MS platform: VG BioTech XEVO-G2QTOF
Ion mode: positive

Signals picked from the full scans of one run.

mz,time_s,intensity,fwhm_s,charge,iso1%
1122.347,351,6.1e2,1,-,-
648.291,351,6.2e2,1,1,46
1218.303,351,8.4e2,2,-,-
630.270,351,8.0e2,2,-,-
1219.332,351,5.4e2,3,-,-
1022.379,351,8.6e2,1,-,-
690.234,351,4.9e2,1,-,-
612.269,351,4.7e2,1,-,-
648.277,352,6.6e2,1,1,44
612.259,352,4.6e2,3,-,-
916.469,352,4.5e2,1,-,-
649.406,352,5.5e2,2,-,-
365.319,352,1.3e3,3,-,-
649.394,352,5.7e2,2,-,-
915.473,352,7.2e2,2,-,-
465.195,352,4.9e2,1,-,-
531.218,352,4.8e2,1,1,42
915.454,352,9.9e2,3,1,60
383.330,352,9.1e2,3,-,-
459.166,352,8.1e2,3,-,-
384.334,352,4.4e2,1,-,-
1040.406,352,9.6e2,1,-,-
493.196,353,5.0e2,1,-,-
1040.382,353,4.7e2,1,-,-
897.451,353,5.1e2,1,-,-
643.379,353,6.4e2,2,-,-
1218.314,353,5.5e2,1,-,-
497.241,353,9.7e2,1,-,-
1039.405,353,9.4e2,1,1,39
539.208,353,8.9e2,1,-,-
691.239,353,4.4e2,0,-,-
563.185,354,5.8e2,1,-,-
747.136,354,4.5e2,1,-,-
1218.330,354,7.2e2,1,-,-
1140.373,354,7.9e2,1,-,-
509.180,354,6.7e2,4,-,-
747.124,354,4.7e2,1,-,-
1021.368,354,4.8e2,2,-,-
497.229,354,4.3e2,1,-,-
660.248,355,7.1e2,3,-,-
1039.401,355,4.9e2,1,-,-
673.204,355,7.4e2,1,-,-
1039.384,355,6.8e2,1,-,-
564.200,355,5.9e2,1,1,46
651.182,355,5.0e2,1,-,-
469.257,355,4.8e2,1,-,-
673.229,355,4.6e2,1,-,-
564.194,355,8.9e2,1,1,33
633.290,355,5.7e2,3,-,-
1217.313,355,4.6e2,1,-,-
1298.373,355,6.1e2,2,1,70
1120.367,355,5.2e2,1,-,-
651.195,356,6.1e2,2,-,-
527.190,356,1.1e3,2,-,-
633.299,356,5.4e2,1,-,-
528.203,356,4.2e2,3,-,-
564.199,356,1.3e3,3,-,-
301.218,356,6.4e2,1,-,-
485.209,356,5.7e2,1,-,-
169.084,356,5.7e2,4,-,-
567.223,356,5.6e2,2,-,-
301.213,357,5.4e2,3,-,-
634.291,357,4.5e2,0,-,-
271.057,358,4.5e2,2,-,-
1137.371,358,7.5e2,1,-,-
271.062,358,6.5e2,1,-,-
564.206,359,7.2e2,1,-,-
663.267,359,8.5e2,2,-,-
610.177,359,9.8e2,1,-,-
564.195,360,5.0e2,2,-,-
663.258,360,6.7e2,1,-,-
158.002,361,5.4e2,6,-,-
158.961,361,7.2e2,8,-,-
483.200,361,1.1e3,2,-,-
564.208,361,4.3e2,1,-,-
691.218,361,4.9e2,1,-,-
397.346,362,5.0e2,0,-,-
563.186,362,6.4e2,1,-,-
572.247,362,5.9e2,1,-,-
544.219,362,1.4e3,3,-,-
929.480,362,6.8e2,2,-,-
645.397,362,9.0e2,2,-,-
379.335,363,9.1e2,3,-,-
397.347,363,5.4e2,2,-,-
523.214,363,5.6e2,1,-,-
645.404,363,7.0e2,1,-,-
929.463,364,5.3e2,1,-,-
483.205,364,4.5e2,1,-,-
301.073,365,5.2e2,1,-,-
625.203,365,7.5e2,1,-,-
527.183,365,6.0e2,1,-,-
441.296,365,5.9e2,1,1,46
625.221,365,4.4e2,1,-,-
629.264,366,6.2e2,2,-,-
527.199,366,6.3e2,2,-,-
525.227,366,5.9e2,1,-,-
483.198,366,5.2e2,1,-,-
510.177,366,6.1e2,1,-,-
629.253,366,4.6e2,2,-,-
497.238,366,1.1e3,2,-,-
497.232,366,9.1e2,3,-,-
609.164,366,6.6e2,3,-,-
640.233,366,5.4e2,1,-,-
625.199,367,1.1e3,3,1,20
521.201,367,4.9e2,2,-,-
539.208,368,1.3e3,2,-,-
112.018,368,5.6e2,3,-,-
557.214,369,4.2e2,1,-,-
626.245,369,5.8e2,1,-,-
539.213,369,9.2e2,1,-,-
626.256,369,7.5e2,2,-,-
400.356,370,7.3e2,2,-,-
497.226,370,5.7e2,2,-,-
462.191,370,5.5e2,1,-,-
539.208,370,5.7e2,1,-,-
158.961,370,7.6e2,21,-,-
509.168,371,4.7e2,2,-,-
441.289,371,4.2e2,0,-,-
609.168,371,4.4e2,1,-,-
509.186,371,7.9e2,1,-,-
163.038,371,4.8e2,1,1,19
509.178,371,7.2e2,2,1,44
624.206,372,4.7e2,1,-,-
112.017,372,5.5e2,6,-,-
690.226,372,5.1e2,4,-,-
689.264,372,6.4e2,2,-,-
690.218,372,4.8e2,1,-,-
130.007,372,4.2e2,2,-,-
609.158,372,4.3e2,2,-,-
467.242,372,4.7e2,3,-,-
226.180,372,5.8e2,1,-,-
481.184,372,4.6e2,1,-,-
511.198,373,9.9e2,2,1,31
639.183,373,8.5e2,1,-,-
541.208,373,1.0e3,3,1,36
639.174,374,8.9e2,4,-,-
650.298,374,7.0e2,4,1,35
1348.435,376,1.1e3,2,-,-
692.257,376,5.1e2,3,-,-
406.601,376,4.4e2,2,1,39
511.199,376,7.1e2,1,-,-
1347.454,376,1.1e3,1,1,100
691.254,376,1.0e3,3,-,-
712.184,376,1.0e3,3,-,-
677.232,376,1.1e3,3,-,-
386.090,376,4.7e2,3,-,-
676.214,377,1.2e3,1,-,-
158.002,377,6.8e2,20,-,-
708.370,377,6.4e2,1,-,-
158.959,378,5.4e2,1,-,-
708.368,378,1.3e3,2,1,33
544.232,379,4.3e2,1,-,-
423.291,379,4.5e2,2,-,-
707.358,380,1.1e3,1,1,43
572.251,380,6.1e2,2,1,35
295.230,381,5.4e2,2,-,-
634.306,381,4.3e2,3,-,-
248.239,381,8.7e2,3,-,-
510.192,382,5.4e2,0,-,-
511.211,383,4.5e2,1,-,-
529.195,383,6.0e2,0,-,-
511.189,384,8.9e2,3,-,-
251.138,384,4.3e2,2,-,-
529.206,384,9.8e2,1,-,-
565.218,384,4.6e2,1,-,-
481.226,384,5.7e2,1,-,-
509.182,384,5.0e2,1,-,-
512.207,384,4.8e2,1,-,-
689.322,385,4.6e2,1,-,-
655.273,386,9.2e2,3,1,29
710.245,386,6.8e2,1,-,-
673.288,386,6.8e2,2,-,-
676.211,386,4.3e2,1,-,-
654.273,386,1.4e3,2,-,-
470.198,386,4.4e2,2,-,-
710.239,386,8.5e2,2,-,-
276.624,386,6.0e2,1,2,36
595.255,387,1.1e3,3,-,-
565.218,387,1.1e3,1,-,-
689.312,387,8.9e2,3,-,-
565.210,387,9.7e2,1,-,-
595.244,387,5.5e2,1,-,-
529.196,387,5.0e2,1,1,16
307.171,387,4.7e2,1,-,-
690.314,387,4.6e2,1,-,-
654.282,387,7.6e2,1,-,-
535.231,387,5.8e2,0,-,-
626.268,388,1.3e3,1,-,-
535.239,388,9.4e2,1,-,-
672.285,388,6.7e2,1,-,-
553.247,389,1.1e3,4,1,40
535.236,389,8.7e2,2,-,-
153.128,389,4.4e2,5,-,-
709.378,389,7.6e2,2,-,-
535.245,389,6.5e2,1,-,-
529.194,389,5.4e2,2,-,-
425.310,389,4.9e2,1,-,-
691.375,389,4.4e2,1,-,-
709.391,390,4.6e2,1,-,-
625.242,391,5.7e2,1,-,-
655.264,392,6.0e2,3,-,-
277.216,393,6.1e2,2,1,28
525.265,393,5.2e2,3,-,-
623.179,393,4.5e2,0,-,-
661.251,396,4.5e2,1,1,57
1022.402,396,4.8e2,1,-,-
551.161,397,4.6e2,1,-,-
556.256,397,6.6e2,1,-,-
431.182,397,4.5e2,2,-,-
325.090,397,1.0e3,2,-,-
550.151,397,6.1e2,1,-,-
496.197,397,6.0e2,2,-,-
1022.389,397,9.2e2,2,-,-
475.178,397,8.4e2,2,-,-
565.153,397,6.8e2,2,-,-
595.267,397,4.8e2,1,-,-
325.087,397,9.3e2,2,2,52
565.146,397,7.2e2,2,-,-
1038.400,398,8.8e2,2,-,-
510.182,398,9.3e2,2,-,-
568.218,398,5.5e2,2,-,-
1037.384,398,1.3e3,2,-,-
450.204,398,5.2e2,1,-,-
1022.372,398,6.9e2,1,1,27
544.225,398,6.7e2,2,-,-
530.201,398,5.1e2,2,-,-
450.196,398,5.6e2,2,-,-
334.081,398,4.8e2,2,-,-
326.086,398,4.6e2,1,-,-
325.087,399,9.1e2,2,-,-
333.086,399,1.1e3,4,2,38
513.208,399,4.2e2,1,-,-
535.239,399,6.2e2,2,-,-
251.137,399,4.8e2,2,-,-
510.181,399,4.6e2,1,-,-
326.088,400,4.2e2,1,-,-
468.249,400,9.0e2,2,1,29
502.278,400,5.4e2,2,1,23
334.088,400,5.0e2,1,-,-
158.003,401,6.3e2,3,-,-
467.239,402,1.4e3,1,-,-
652.303,402,4.3e2,1,-,-
158.961,402,6.6e2,5,-,-
528.199,403,5.5e2,2,-,-
495.201,404,9.2e2,3,-,-
558.255,404,8.0e2,2,-,-
542.230,405,6.8e2,3,-,-
579.181,405,5.1e2,2,-,-
110.020,405,5.2e2,2,-,-
523.215,405,4.5e2,3,-,-
558.251,405,8.4e2,2,1,37
542.240,405,5.1e2,2,-,-
542.221,405,4.5e2,3,1,31
158.006,407,4.3e2,2,-,-
509.182,407,9.4e2,3,-,-
509.174,407,7.7e2,2,-,-
130.009,412,4.4e2,4,-,-
251.141,412,4.4e2,2,-,-
158.003,413,7.7e2,3,-,-
532.322,414,4.3e2,2,-,-
504.298,414,4.5e2,3,-,-
630.275,414,5.5e2,2,-,-
469.258,415,4.3e2,3,-,-
676.282,415,4.5e2,1,-,-
675.268,415,1.4e3,2,-,-
677.277,415,4.5e2,1,-,-
533.216,416,4.4e2,1,-,-
169.086,416,4.3e2,3,-,-
675.283,416,7.7e2,1,-,-
158.957,416,4.5e2,1,-,-
677.283,417,4.3e2,1,-,-
677.274,420,8.4e2,1,1,20
163.037,424,4.8e2,1,-,-
130.007,426,4.8e2,1,-,-
139.987,431,4.7e2,1,-,-
158.963,431,4.6e2,1,-,-
158.000,433,4.4e2,3,-,-
158.003,434,5.2e2,7,-,-
158.962,434,5.0e2,1,-,-
158.959,435,5.3e2,1,-,-
158.002,437,6.2e2,3,-,-
130.007,438,4.9e2,3,-,-
230.248,441,4.9e2,1,-,-
158.002,444,6.6e2,8,-,-
158.961,445,5.6e2,7,-,-
634.309,445,1.1e3,1,-,-
158.004,448,4.8e2,1,-,-
163.039,448,4.4e2,2,-,-
449.233,449,8.1e2,2,1,28
449.226,450,4.9e2,2,1,35
184.985,452,5.1e2,4,-,-
316.285,453,1.0e3,3,-,-
158.003,454,6.2e2,5,-,-
251.138,455,4.5e2,2,-,-
158.002,461,4.7e2,4,-,-
513.198,461,8.1e2,0,-,-
325.587,461,5.7e2,1,-,-
305.575,461,4.7e2,1,-,-
549.153,462,1.1e3,1,-,-
529.223,462,4.7e2,2,-,-
514.202,462,7.0e2,2,-,-
316.102,462,6.1e2,1,-,-
556.250,462,5.1e2,1,-,-
475.179,463,4.8e2,0,-,-
1050.846,463,4.6e2,0,-,-
308.113,463,8.8e2,4,-,-
324.091,463,6.1e2,1,-,-
1059.336,463,5.2e2,2,-,-
325.590,463,9.9e2,3,-,-
172.169,463,7.2e2,3,-,-
1038.423,463,8.1e2,2,-,-
326.087,464,1.2e3,5,2,47
552.226,464,1.2e3,3,-,-
1060.341,464,4.4e2,1,-,-
1049.343,464,4.3e2,2,2,105
514.210,464,8.6e2,2,-,-
556.255,464,6.1e2,1,-,-
1049.845,464,5.6e2,1,2,106
305.573,464,6.9e2,3,-,-
556.262,464,4.8e2,1,-,-
1059.345,464,4.4e2,1,-,-
1023.387,464,1.4e3,1,-,-
304.575,465,1.1e3,5,-,-
1038.406,465,5.7e2,1,-,-
308.618,465,4.6e2,1,-,-
552.214,465,8.0e2,1,-,-
308.608,465,4.3e2,1,1,19
316.104,465,5.1e2,2,-,-
324.088,465,4.3e2,4,-,-
308.114,467,4.5e2,1,-,-
513.194,467,5.4e2,2,-,-
158.003,467,4.8e2,4,-,-
512.207,469,9.9e2,1,-,-
512.195,469,5.5e2,2,-,-
184.986,470,4.7e2,7,-,-
318.299,471,5.7e2,1,1,18
318.299,472,7.4e2,1,-,-
139.988,473,4.4e2,1,-,-
158.003,474,4.7e2,1,-,-
158.961,475,4.9e2,4,-,-
184.985,476,5.0e2,3,-,-
163.038,479,5.2e2,0,-,-
184.987,479,4.6e2,1,-,-
158.001,479,4.2e2,3,-,-
158.961,480,4.3e2,4,-,-
281.246,481,4.3e2,2,1,16
184.985,483,5.8e2,6,-,-
158.963,484,4.7e2,1,-,-
90.506,486,4.9e2,1,-,-
158.002,488,4.5e2,3,-,-
158.003,491,4.3e2,1,-,-
139.987,491,4.7e2,4,-,-
184.989,492,4.2e2,1,-,-
184.985,493,5.3e2,5,-,-
251.139,493,4.4e2,4,-,-
335.259,496,4.6e2,1,-,-
90.507,498,4.4e2,2,-,-
353.272,502,4.6e2,1,-,-
184.985,503,5.6e2,2,-,-
353.268,503,1.4e3,3,-,-
261.222,503,5.0e2,1,-,-
367.152,504,4.7e2,1,-,-
335.257,504,1.0e3,5,-,-
251.139,504,4.2e2,1,-,-
139.987,508,4.5e2,4,-,-
335.263,508,6.3e2,2,1,27
184.989,509,4.4e2,1,-,-
279.233,509,4.7e2,1,-,-
335.252,510,5.9e2,1,-,-
90.506,512,4.3e2,1,-,-
279.229,512,4.4e2,2,-,-
518.323,512,8.4e2,4,-,-
111.521,513,5.7e2,3,-,-
184.985,514,6.5e2,6,-,-
251.139,515,4.4e2,1,-,-
335.262,515,6.3e2,1,-,-
139.987,518,6.1e2,2,-,-
184.986,518,5.8e2,2,-,-
279.234,518,4.7e2,1,-,-
251.139,522,4.3e2,2,-,-
184.985,522,5.9e2,4,-,-
90.506,523,4.6e2,3,-,-
90.506,526,5.4e2,5,-,-
184.985,529,6.3e2,8,-,-
277.211,536,4.8e2,1,-,-
277.219,537,6.0e2,2,-,-
139.987,538,5.6e2,6,-,-
90.504,539,4.4e2,1,-,-
90.506,541,5.9e2,2,-,-
111.521,541,5.6e2,2,-,-
163.039,544,5.1e2,1,-,-
284.330,545,4.7e2,3,-,-
111.521,545,4.5e2,2,-,-
521.343,546,4.9e2,1,1,28
284.328,547,4.9e2,2,-,-
163.038,549,4.7e2,1,-,-
521.338,549,4.5e2,2,-,-
111.521,550,5.4e2,2,-,-
184.986,550,5.4e2,1,-,-
163.038,550,4.5e2,1,-,-
